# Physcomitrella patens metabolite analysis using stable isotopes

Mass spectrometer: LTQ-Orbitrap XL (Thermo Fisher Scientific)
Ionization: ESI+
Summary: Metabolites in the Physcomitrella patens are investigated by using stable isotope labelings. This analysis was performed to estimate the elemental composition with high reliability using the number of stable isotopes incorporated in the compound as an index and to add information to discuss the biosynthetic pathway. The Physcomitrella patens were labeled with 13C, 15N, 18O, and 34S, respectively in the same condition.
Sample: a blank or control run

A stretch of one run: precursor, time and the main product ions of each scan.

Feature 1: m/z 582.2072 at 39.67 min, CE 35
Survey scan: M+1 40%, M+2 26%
223.0805 (5%)
224.2015 (2%)
355.0678 (7%)
356.1086 (12%)
370.9209 (61%)
371.9543 (100%)
445.9502 (2%)
519.7114 (16%)
536.7060 (4%)

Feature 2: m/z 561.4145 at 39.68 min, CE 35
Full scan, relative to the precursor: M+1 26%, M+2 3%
292.0134 (2%)
330.2411 (5%)
435.2372 (3%)
436.2538 (50%)
449.3704 (3%)
479.7780 (4%)
498.1912 (8%)
504.8569 (4%)
515.0766 (20%)
515.9254 (100%)
516.7385 (4%)
518.2261 (2%)
519.8655 (5%)
525.2381 (3%)
536.5548 (6%)
543.4861 (13%)

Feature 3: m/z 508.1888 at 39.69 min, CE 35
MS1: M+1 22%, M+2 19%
149.1102 (7%)
166.9258 (6%)
207.0461 (7%)
223.1503 (32%)
281.1270 (7%)
297.0819 (29%)
371.0073 (68%)
415.8907 (2%)
429.2346 (2%)
444.8877 (100%)
462.1145 (43%)
462.7437 (50%)
490.2570 (2%)

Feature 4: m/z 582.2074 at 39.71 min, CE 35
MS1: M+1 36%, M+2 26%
207.1275 (2%)
223.1707 (4%)
281.1798 (3%)
355.1212 (12%)
370.9660 (100%)
371.9634 (14%)
518.8484 (10%)
519.9272 (2%)

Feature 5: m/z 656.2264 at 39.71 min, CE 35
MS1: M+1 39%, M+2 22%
207.0641 (21%)
209.0756 (2%)
223.1469 (19%)
267.0983 (15%)
281.0019 (5%)
297.0772 (7%)
298.7866 (3%)
340.9966 (7%)
355.0502 (62%)
371.1844 (100%)
429.0756 (16%)
444.9251 (58%)
575.4353 (6%)
592.2933 (10%)
593.0682 (5%)
609.9438 (5%)

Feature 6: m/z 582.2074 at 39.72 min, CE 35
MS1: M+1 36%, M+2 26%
207.1246 (4%)
223.2018 (4%)
224.1000 (3%)
281.0798 (2%)
355.1270 (10%)
356.2227 (19%)
371.0540 (61%)
372.0493 (100%)
503.5705 (2%)
519.2867 (4%)
519.9362 (13%)
537.1897 (3%)

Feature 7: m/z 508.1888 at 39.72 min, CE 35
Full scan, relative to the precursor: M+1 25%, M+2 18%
149.0416 (9%)
166.8237 (9%)
207.2126 (2%)
223.0808 (25%)
281.1295 (7%)
296.9539 (34%)
355.2477 (4%)
370.9386 (84%)
385.7853 (2%)
429.0550 (3%)
444.3488 (14%)
445.0078 (100%)
461.8536 (18%)
489.3828 (7%)
490.2157 (3%)

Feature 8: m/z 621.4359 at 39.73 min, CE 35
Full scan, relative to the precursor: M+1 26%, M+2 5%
240.0206 (4%)
306.3656 (3%)
384.3636 (4%)
404.4711 (4%)
419.7024 (9%)
473.2800 (3%)
476.1222 (4%)
481.1774 (3%)
485.0762 (4%)
496.2984 (89%)
498.9647 (3%)
500.2792 (5%)
521.5291 (5%)
539.9691 (3%)
547.8144 (3%)
558.2092 (5%)
573.8830 (6%)
575.4963 (100%)
576.1479 (62%)
577.2796 (4%)
580.3201 (4%)
603.7288 (4%)
604.7309 (3%)

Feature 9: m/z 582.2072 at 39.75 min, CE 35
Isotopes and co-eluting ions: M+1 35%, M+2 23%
223.0671 (4%)
281.0453 (2%)
296.9684 (2%)
355.0990 (12%)
356.0859 (2%)
370.9569 (100%)
372.0655 (13%)
518.7794 (12%)
519.8261 (3%)

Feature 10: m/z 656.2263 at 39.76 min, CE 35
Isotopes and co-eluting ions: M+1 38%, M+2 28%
191.2366 (2%)
207.0839 (8%)
223.1869 (20%)
267.2067 (9%)
281.1316 (5%)
285.1212 (2%)
297.0069 (3%)
341.4186 (3%)
355.1193 (65%)
371.0434 (100%)
388.9715 (3%)
429.1557 (13%)
444.9579 (47%)
576.9894 (3%)
592.5634 (15%)
610.4730 (2%)
637.4387 (2%)
638.3478 (3%)

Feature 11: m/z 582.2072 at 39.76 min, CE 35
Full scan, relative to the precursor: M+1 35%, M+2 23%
282.0976 (3%)
355.1528 (11%)
356.1199 (13%)
370.9493 (58%)
371.9659 (100%)
445.9701 (3%)
519.2545 (5%)
520.0213 (17%)
537.1328 (3%)

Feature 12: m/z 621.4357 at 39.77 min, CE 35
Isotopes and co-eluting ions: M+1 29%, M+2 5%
240.1446 (4%)
282.3124 (3%)
283.3282 (3%)
369.6653 (2%)
388.1709 (3%)
391.2294 (3%)
402.7451 (4%)
405.7757 (2%)
408.9147 (3%)
419.7061 (2%)
469.3331 (2%)
496.4042 (76%)
510.3857 (3%)
558.1702 (7%)
575.1122 (25%)
576.0019 (100%)
586.0108 (4%)
586.8500 (3%)
602.9396 (7%)
603.5438 (16%)

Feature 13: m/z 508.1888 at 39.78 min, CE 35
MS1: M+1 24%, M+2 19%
149.1933 (10%)
166.9861 (11%)
207.1592 (4%)
223.0777 (25%)
281.1159 (5%)
296.9715 (40%)
371.0115 (86%)
426.1992 (3%)
428.8674 (3%)
444.9328 (100%)
461.7953 (12%)
472.1856 (3%)

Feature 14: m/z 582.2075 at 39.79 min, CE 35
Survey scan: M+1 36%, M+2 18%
207.0465 (2%)
223.0874 (6%)
355.0521 (12%)
356.1447 (2%)
371.0149 (100%)
372.0142 (12%)
518.8145 (12%)
519.9097 (3%)

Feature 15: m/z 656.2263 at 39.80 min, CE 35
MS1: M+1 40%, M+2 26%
191.0118 (6%)
207.0662 (13%)
223.0763 (22%)
267.1654 (11%)
281.0899 (5%)
341.0831 (2%)
355.0731 (50%)
371.0356 (100%)
387.8894 (3%)
429.1143 (8%)
444.9071 (60%)
575.3723 (3%)
592.7275 (17%)
609.9095 (5%)
611.0486 (3%)
612.8054 (2%)
614.2818 (3%)
614.8835 (2%)
637.9269 (3%)

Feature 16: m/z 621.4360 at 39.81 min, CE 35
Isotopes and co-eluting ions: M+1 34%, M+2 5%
255.1656 (2%)
327.0302 (2%)
330.1521 (3%)
383.9460 (2%)
387.4399 (4%)
397.4116 (2%)
458.3348 (4%)
496.2781 (100%)
511.1292 (3%)
522.4182 (3%)
528.1257 (9%)
539.4594 (4%)
540.0898 (3%)
558.2264 (12%)
571.3065 (2%)
575.3062 (75%)
576.0165 (49%)
603.6026 (6%)

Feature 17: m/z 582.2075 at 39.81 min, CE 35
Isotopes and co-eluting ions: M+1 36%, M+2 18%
191.0163 (2%)
207.2162 (3%)
223.0780 (5%)
281.1291 (3%)
355.1702 (7%)
356.1965 (15%)
370.9993 (52%)
371.9586 (100%)
445.9728 (3%)
519.2547 (3%)
519.9465 (16%)
537.1072 (5%)

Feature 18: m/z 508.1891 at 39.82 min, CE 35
149.0995 (14%)
166.8445 (17%)
223.1651 (30%)
281.1137 (11%)
296.9547 (47%)
370.9489 (81%)
427.0190 (3%)
428.9180 (5%)
444.4623 (21%)
445.1032 (95%)
461.8551 (37%)
462.6685 (100%)
466.7777 (3%)
490.3730 (4%)

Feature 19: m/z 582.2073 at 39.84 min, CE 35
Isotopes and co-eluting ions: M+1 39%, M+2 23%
207.1755 (2%)
223.1026 (3%)
355.0933 (13%)
356.0886 (2%)
371.0139 (100%)
372.0719 (11%)
518.9810 (12%)
536.4581 (2%)

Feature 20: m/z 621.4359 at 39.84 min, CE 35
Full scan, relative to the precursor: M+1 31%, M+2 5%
357.9727 (2%)
360.3693 (2%)
400.7412 (4%)
415.3010 (3%)
441.1183 (5%)
492.9935 (5%)
496.3777 (84%)
504.5621 (3%)
539.8438 (4%)
540.4485 (2%)
557.1497 (8%)
558.4150 (11%)
573.8433 (3%)
574.8679 (31%)
575.9766 (100%)
579.4216 (4%)
580.3638 (4%)
583.3764 (3%)
584.5909 (3%)
589.0915 (3%)
598.6050 (3%)
603.6337 (5%)
604.8268 (3%)
612.1165 (6%)

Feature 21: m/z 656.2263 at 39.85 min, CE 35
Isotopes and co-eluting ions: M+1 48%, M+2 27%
207.1752 (11%)
223.1383 (29%)
224.8513 (4%)
267.0963 (11%)
281.1428 (6%)
297.0267 (4%)
355.0579 (55%)
371.0555 (100%)
429.0559 (8%)
444.8837 (47%)
574.7043 (2%)
591.3673 (2%)
592.6257 (16%)
610.1489 (4%)
638.3265 (2%)

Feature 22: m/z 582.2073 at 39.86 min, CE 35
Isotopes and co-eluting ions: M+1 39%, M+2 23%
223.1083 (3%)
223.9853 (2%)
298.1624 (2%)
355.1158 (6%)
356.2023 (9%)
370.9352 (49%)
371.9713 (100%)
446.0233 (2%)
519.7237 (22%)
537.3234 (4%)

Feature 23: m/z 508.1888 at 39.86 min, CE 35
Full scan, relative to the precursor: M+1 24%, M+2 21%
149.1135 (12%)
166.8013 (10%)
207.0939 (8%)
223.1144 (26%)
281.2937 (6%)
296.9234 (41%)
370.9498 (74%)
383.3490 (2%)
427.2648 (3%)
428.8224 (3%)
429.4940 (3%)
444.3203 (14%)
444.9617 (100%)
460.6742 (3%)
461.9059 (26%)
489.1724 (3%)
490.3462 (4%)

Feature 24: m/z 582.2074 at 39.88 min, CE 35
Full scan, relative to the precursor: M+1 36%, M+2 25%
223.0309 (4%)
355.1057 (12%)
356.1674 (2%)
370.9346 (100%)
372.0397 (11%)
518.7578 (11%)

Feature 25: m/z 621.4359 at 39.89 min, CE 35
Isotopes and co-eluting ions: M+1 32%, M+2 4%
285.0855 (2%)
494.3477 (3%)
496.3879 (69%)
539.9758 (3%)
563.9487 (3%)
575.0468 (20%)
576.0301 (100%)
580.9826 (3%)
596.6616 (4%)
603.3497 (10%)

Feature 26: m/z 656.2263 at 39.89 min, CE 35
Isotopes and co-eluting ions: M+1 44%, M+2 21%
207.0767 (14%)
223.0991 (26%)
267.1471 (12%)
281.0954 (7%)
296.9684 (4%)
355.1287 (63%)
370.9357 (100%)
388.6546 (3%)
428.9376 (7%)
444.8773 (57%)
592.3788 (20%)
593.3413 (4%)
609.9830 (4%)
610.6595 (2%)
620.5809 (2%)

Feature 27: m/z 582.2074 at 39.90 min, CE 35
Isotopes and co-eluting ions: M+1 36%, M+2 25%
208.1032 (2%)
223.2057 (4%)
355.0940 (8%)
356.1688 (14%)
371.0598 (61%)
371.9478 (100%)
445.9771 (2%)
503.8453 (3%)
519.2682 (3%)
519.9417 (10%)
537.0436 (3%)

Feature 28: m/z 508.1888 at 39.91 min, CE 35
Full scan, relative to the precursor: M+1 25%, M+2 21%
149.0459 (7%)
166.7904 (10%)
207.1256 (3%)
223.0566 (20%)
281.1628 (5%)
297.1545 (27%)
371.0585 (55%)
444.9440 (100%)
461.9827 (29%)
462.6624 (59%)
489.9186 (8%)
490.7888 (3%)

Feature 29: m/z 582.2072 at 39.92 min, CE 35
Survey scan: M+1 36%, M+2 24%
207.1818 (3%)
223.0806 (3%)
355.0666 (12%)
370.9653 (100%)
371.9240 (10%)
518.9119 (11%)

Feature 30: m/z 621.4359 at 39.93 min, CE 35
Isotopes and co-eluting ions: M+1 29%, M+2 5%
226.2719 (3%)
282.1600 (6%)
283.2049 (4%)
301.3719 (2%)
321.9188 (2%)
345.9169 (3%)
367.1602 (6%)
379.4594 (8%)
392.1033 (7%)
421.8007 (4%)
495.7543 (7%)
496.3939 (100%)
501.8322 (5%)
512.0059 (4%)
515.3340 (2%)
529.7296 (10%)
539.9387 (9%)
544.0176 (2%)
558.3378 (8%)
575.3721 (56%)
576.1124 (52%)
603.6949 (20%)

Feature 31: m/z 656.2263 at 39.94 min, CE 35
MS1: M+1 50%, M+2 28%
191.1393 (6%)
207.0492 (14%)
223.1777 (23%)
267.1644 (12%)
281.1929 (3%)
297.1385 (6%)
355.1028 (53%)
371.0515 (100%)
388.8112 (2%)
429.0931 (10%)
444.9623 (45%)
591.7099 (3%)
592.7185 (13%)
593.4683 (2%)
628.7062 (2%)
637.8836 (5%)

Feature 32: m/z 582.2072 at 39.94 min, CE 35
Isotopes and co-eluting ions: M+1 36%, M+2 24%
223.0921 (5%)
281.0057 (3%)
281.9712 (2%)
297.0929 (3%)
355.2496 (7%)
356.1971 (16%)
370.4395 (4%)
371.0851 (64%)
371.9595 (100%)
445.9623 (4%)
518.8867 (2%)
519.8937 (12%)

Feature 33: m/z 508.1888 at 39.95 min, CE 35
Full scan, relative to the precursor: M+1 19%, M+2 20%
149.1326 (12%)
166.8130 (11%)
207.0677 (3%)
223.1174 (22%)
281.0812 (7%)
296.9714 (42%)
371.0088 (60%)
444.8917 (100%)
461.8000 (16%)
462.5422 (89%)
466.7517 (2%)

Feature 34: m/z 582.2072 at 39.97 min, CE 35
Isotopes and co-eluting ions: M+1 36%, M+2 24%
223.1089 (4%)
281.0654 (2%)
355.1288 (13%)
356.1411 (2%)
370.9921 (100%)
372.0280 (12%)
518.2353 (2%)
518.9111 (12%)

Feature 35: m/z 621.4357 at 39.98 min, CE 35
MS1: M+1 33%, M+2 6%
311.3707 (3%)
487.0235 (2%)
496.2232 (73%)
504.4158 (2%)
539.9722 (2%)
557.8674 (3%)
575.7736 (100%)
585.2589 (5%)
589.3870 (3%)
591.4396 (3%)
600.2637 (4%)
603.0225 (6%)
603.7792 (5%)

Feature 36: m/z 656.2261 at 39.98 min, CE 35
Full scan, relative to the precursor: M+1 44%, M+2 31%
191.1654 (3%)
207.1728 (6%)
223.1620 (19%)
240.8120 (2%)
267.0367 (10%)
281.1903 (4%)
297.0410 (5%)
355.2073 (60%)
370.9811 (100%)
428.9042 (7%)
445.0445 (44%)
592.6201 (14%)
609.6046 (2%)
619.2811 (2%)
638.0474 (6%)

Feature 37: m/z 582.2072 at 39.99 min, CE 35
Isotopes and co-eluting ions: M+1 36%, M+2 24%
207.1052 (3%)
223.1822 (3%)
223.9732 (3%)
281.2082 (3%)
355.1460 (12%)
356.1877 (11%)
370.9993 (51%)
371.9488 (100%)
503.7783 (3%)
519.2812 (6%)
519.9984 (12%)

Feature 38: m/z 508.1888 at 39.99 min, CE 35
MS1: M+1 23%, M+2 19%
149.0780 (7%)
167.0328 (6%)
223.2775 (11%)
281.0716 (6%)
296.9811 (42%)
371.0769 (47%)
426.1744 (2%)
427.2622 (2%)
429.1520 (3%)
444.8909 (100%)
461.1036 (4%)
462.0548 (21%)
462.6979 (45%)
472.5703 (3%)
489.4318 (5%)
490.5124 (2%)

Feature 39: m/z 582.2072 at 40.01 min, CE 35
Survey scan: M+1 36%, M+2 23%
222.9747 (3%)
355.0554 (11%)
370.9969 (100%)
372.0673 (10%)
518.8041 (11%)
519.8648 (2%)

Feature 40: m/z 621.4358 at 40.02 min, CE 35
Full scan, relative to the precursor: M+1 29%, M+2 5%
215.2431 (3%)
233.2225 (3%)
286.7886 (3%)
318.2717 (7%)
348.3980 (3%)
383.1821 (4%)
397.3687 (2%)
408.2016 (2%)
437.1738 (3%)
496.3104 (100%)
512.7581 (5%)
529.5066 (5%)
541.4300 (3%)
557.7275 (4%)
558.7087 (13%)
575.3587 (62%)
576.0440 (80%)
580.0786 (3%)
603.0707 (11%)
603.7604 (8%)

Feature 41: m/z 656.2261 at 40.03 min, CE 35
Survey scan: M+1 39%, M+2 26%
190.9275 (3%)
207.1260 (15%)
223.0935 (19%)
267.0490 (6%)
281.1120 (4%)
297.0534 (10%)
341.0422 (2%)
355.0897 (46%)
371.0210 (100%)
388.7044 (2%)
428.9689 (7%)
444.9417 (39%)
572.7065 (2%)
576.5688 (3%)
592.1435 (4%)
592.8394 (8%)
610.2095 (4%)
617.3656 (3%)

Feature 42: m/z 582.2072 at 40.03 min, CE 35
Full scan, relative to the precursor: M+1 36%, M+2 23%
208.1884 (3%)
223.1744 (3%)
224.1085 (3%)
355.1212 (10%)
356.1964 (16%)
371.1017 (72%)
372.0238 (100%)
446.0213 (2%)
503.8492 (3%)
518.4767 (2%)
519.8596 (18%)

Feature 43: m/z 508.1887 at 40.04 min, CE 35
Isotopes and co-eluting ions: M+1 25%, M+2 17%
149.1596 (11%)
166.9261 (10%)
207.1141 (4%)
223.1775 (19%)
281.2012 (5%)
296.9467 (35%)
370.9742 (61%)
427.1056 (3%)
429.0372 (4%)
444.8831 (100%)
461.4079 (8%)
462.5024 (94%)
463.2993 (4%)
466.7261 (3%)
489.5484 (3%)
490.3640 (2%)

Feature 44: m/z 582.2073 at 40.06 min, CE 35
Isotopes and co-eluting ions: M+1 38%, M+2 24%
223.1790 (5%)
355.1008 (11%)
356.1526 (2%)
370.9845 (100%)
372.0523 (13%)
518.8598 (12%)

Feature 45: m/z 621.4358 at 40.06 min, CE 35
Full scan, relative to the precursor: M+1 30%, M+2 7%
204.9946 (3%)
308.1448 (4%)
344.8708 (4%)
365.9778 (3%)
444.2166 (2%)
469.0091 (4%)
496.3397 (100%)
499.2397 (3%)
541.4331 (7%)
558.2430 (3%)
574.3492 (12%)
575.3503 (32%)
576.1612 (97%)
578.9388 (4%)
585.1782 (4%)
593.2239 (5%)
602.9896 (15%)
607.4951 (6%)

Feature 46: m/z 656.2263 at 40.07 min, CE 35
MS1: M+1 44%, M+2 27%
207.0472 (10%)
223.1001 (30%)
267.0715 (10%)
281.1215 (3%)
297.1348 (8%)
341.0076 (3%)
355.0861 (46%)
371.0305 (100%)
428.9928 (10%)
444.9799 (47%)
592.6311 (21%)
593.5461 (3%)

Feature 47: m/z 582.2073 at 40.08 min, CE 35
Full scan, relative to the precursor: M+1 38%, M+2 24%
223.0783 (4%)
224.1158 (5%)
355.0786 (7%)
356.0939 (17%)
370.9409 (47%)
371.9446 (100%)
519.3361 (6%)
520.0035 (12%)

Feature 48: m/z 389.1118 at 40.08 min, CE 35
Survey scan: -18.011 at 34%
149.1032 (12%)
166.9026 (4%)
223.1012 (10%)
296.9265 (100%)
307.2147 (5%)
324.8555 (8%)
325.7063 (3%)
343.1753 (9%)
344.0576 (5%)
353.1525 (3%)
371.2906 (10%)

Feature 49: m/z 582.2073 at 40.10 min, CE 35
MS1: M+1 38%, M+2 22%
207.1410 (2%)
223.1842 (4%)
355.0844 (12%)
356.2072 (2%)
370.9881 (100%)
371.9271 (13%)
518.8318 (12%)
519.7672 (2%)

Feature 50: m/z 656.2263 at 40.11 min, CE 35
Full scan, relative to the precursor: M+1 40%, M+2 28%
207.0708 (11%)
223.1512 (17%)
225.0066 (2%)
267.1525 (8%)
280.9880 (5%)
284.7837 (3%)
297.0403 (8%)
341.0850 (2%)
355.0798 (52%)
371.0359 (100%)
388.7388 (4%)
428.9862 (5%)
443.8901 (3%)
445.0170 (44%)
592.6500 (18%)
593.3661 (2%)
610.3843 (4%)
614.5164 (2%)
638.0627 (2%)

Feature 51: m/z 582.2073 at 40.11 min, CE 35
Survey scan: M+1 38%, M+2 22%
207.1072 (2%)
223.2006 (5%)
224.1784 (3%)
282.1174 (3%)
355.1575 (9%)
356.1238 (14%)
370.4527 (6%)
371.0664 (62%)
371.9756 (100%)
519.1652 (4%)
519.9037 (13%)
536.5195 (2%)
537.6295 (3%)
